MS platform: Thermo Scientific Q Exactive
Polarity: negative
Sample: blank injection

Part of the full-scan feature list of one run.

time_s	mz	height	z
401	229.144	2.0e4	-
402	159.015	9.0e4	-
402	176.983	5.2e4	-
402	180.941	4.4e4	-
402	359.015	3.0e4	-
402	230.924	2.1e4	-
402	78.919	2.1e4	-
402	243.992	2.0e4	-
403	141.071	1.4e5	-
403	204.000	1.3e5	-
403	135.045	1.1e5	-
403	105.955	7.5e4	-
403	236.992	7.3e4	-
403	215.129	3.7e4	-
403	199.007	2.9e4	-
403	306.990	2.8e4	-
403	323.021	2.8e4	-
403	343.037	2.4e4	-
403	156.067	2.2e4	-
403	270.928	2.0e4	-
403	365.031	9.1e4	-
403	106.025	7.8e4	-
403	241.018	4.3e4	-
403	368.006	3.9e4	-
403	187.905	3.5e4	-
403	136.863	3.5e4	-
403	91.030	3.0e4	-
403	288.978	2.0e4	-
404	133.051	9.1e4	-
404	180.958	5.1e4	-
404	144.916	2.3e4	-
404	147.024	4.0e4	-
404	204.026	2.4e4	-
405	146.908	7.0e4	-
406	136.863	2.5e4	-
406	139.023	2.1e4	-
406	264.979	2.6e4	-
407	135.045	9.5e4	-
408	140.964	5.0e4	-
408	228.969	2.4e4	-
